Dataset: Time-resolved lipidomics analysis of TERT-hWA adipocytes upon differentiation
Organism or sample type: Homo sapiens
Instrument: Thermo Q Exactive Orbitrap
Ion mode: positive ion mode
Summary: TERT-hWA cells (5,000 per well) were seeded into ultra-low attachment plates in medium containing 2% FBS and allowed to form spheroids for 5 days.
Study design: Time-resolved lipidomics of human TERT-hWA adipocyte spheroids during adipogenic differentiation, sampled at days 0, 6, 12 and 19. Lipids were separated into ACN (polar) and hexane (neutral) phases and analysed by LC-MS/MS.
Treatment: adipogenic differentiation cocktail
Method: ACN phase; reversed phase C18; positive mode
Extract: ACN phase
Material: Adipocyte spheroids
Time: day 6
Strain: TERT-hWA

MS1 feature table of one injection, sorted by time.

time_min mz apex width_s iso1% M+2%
6.09 563.3704 1.0e5 57 - -
6.09 271.2270 3.8e4 30 - -
6.14 955.5709 4.5e4 16 - -
6.14 376.3425 3.9e4 51 - -
6.14 964.7859 3.1e4 14 - -
6.14 293.2885 2.7e4 21 - -
6.18 519.3605 1.5e5 51 38 -
6.23 546.4079 1.3e5 51 - -
6.23 730.2459 1.1e5 11 59 -
6.23 532.3924 1.0e5 51 - -
6.23 522.3118 9.8e4 51 - -
6.23 561.4272 9.6e4 54 - -
6.23 630.8052 7.0e4 308 - -
6.23 831.5756 5.8e4 56 69 -
6.23 364.3065 2.8e4 40 - -
6.27 483.2916 4.8e4 38 - -
6.27 308.2073 3.3e4 80 - -
6.27 253.2162 3.2e4 121 - -
6.27 257.1364 3.1e4 45 - -
6.27 434.3849 2.8e4 21 - -
6.32 967.5920 1.2e5 19 64 -
6.32 684.5633 8.6e4 11 - -
6.32 990.6675 7.1e4 16 - -
6.32 316.1757 3.0e4 57 - -
6.32 352.1032 2.7e4 24 - -
6.36 708.8210 5.3e4 386 - -
6.36 482.3248 4.5e4 43 - -
6.36 421.8891 3.1e4 29 - -
6.41 640.5366 1.1e5 11 - -
6.41 278.2693 3.1e4 57 - -
6.41 283.1906 2.9e4 69 - -
6.41 536.4527 2.8e4 35 - -
6.45 496.8269 3.7e4 292 - -
6.45 322.2954 3.0e4 80 - -
6.45 844.7949 2.9e4 43 - -
6.45 408.9189 2.8e4 46 - -
6.45 330.1913 2.8e4 35 - -
6.45 381.3413 2.6e4 21 - -
6.49 531.3114 1.6e5 11 - -
6.49 572.8472 9.5e4 399 - -
6.49 313.2358 2.8e4 43 - -
6.49 408.2605 2.6e4 19 - -
6.54 596.5103 1.2e5 13 - -
6.54 506.4213 3.2e4 19 - -
6.54 369.1891 2.9e4 16 - -
6.58 462.1471 4.7e4 167 - -
6.58 427.8471 3.4e4 115 - -
6.58 280.2486 3.0e4 53 - -
6.58 399.3473 2.7e4 16 - -
6.58 555.1776 2.5e4 11 - -
6.58 430.8416 2.4e4 16 - -
6.63 470.3638 1.4e5 43 28 -
6.63 504.8592 1.3e5 458 - -
6.63 425.3057 1.1e5 46 36 -
6.63 450.3376 1.0e5 8 - -
6.63 766.7792 4.6e4 351 - -
6.63 259.1525 2.5e4 35 - -
6.67 552.4842 9.8e4 14 - -
6.67 562.8178 8.2e4 375 - -
6.67 576.8450 3.0e4 59 - -
6.67 296.2073 2.8e4 22 - -
6.72 772.5488 3.4e4 37 - -
6.72 294.2643 3.3e4 64 - -
6.72 288.2536 2.8e4 35 - -
6.76 820.7800 3.2e4 27 - -
6.81 284.2223 2.8e4 22 - -
6.81 320.2435 2.8e4 29 - -
6.85 508.4579 1.0e5 13 - -
6.85 674.7750 2.7e4 16 - -
6.90 262.2533 2.8e4 24 - -
6.90 307.8571 2.7e4 13 - -
6.90 301.2934 2.6e4 35 - -
6.94 554.7855 3.0e4 19 - -
6.99 471.2879 1.4e5 43 32 -
6.99 326.3421 1.1e5 51 - -
6.99 618.4526 6.4e4 11 - -
6.99 702.5372 3.5e4 96 - -
6.99 330.1703 3.1e4 35 - -
6.99 330.2282 2.7e4 43 - -
6.99 385.1541 2.5e4 37 - -
7.03 464.4317 1.1e5 16 - -
7.03 509.3255 8.3e4 16 - -
7.03 359.8592 2.7e4 48 - -
7.07 318.2280 5.8e4 926 - -
7.07 271.2271 3.7e4 88 - -
7.07 278.2694 3.7e4 72 - -
7.07 294.1918 3.2e4 80 - -
7.07 292.2122 3.0e4 53 - -
7.12 340.2122 3.1e4 53 - -
7.12 272.9450 3.0e4 51 - -
7.16 392.2655 3.5e4 35 - -
7.16 259.2055 3.2e4 53 - -
7.21 580.2290 1.5e5 27 47 26
7.21 1187.6820 6.8e4 11 71 -
7.21 673.5289 5.0e4 24 - -
7.21 371.1016 4.8e4 37 - -
7.21 759.5028 3.5e4 27 - -
7.21 352.2484 3.5e4 16 - -
7.21 374.2541 2.9e4 16 - -
7.21 344.2072 2.9e4 77 - -
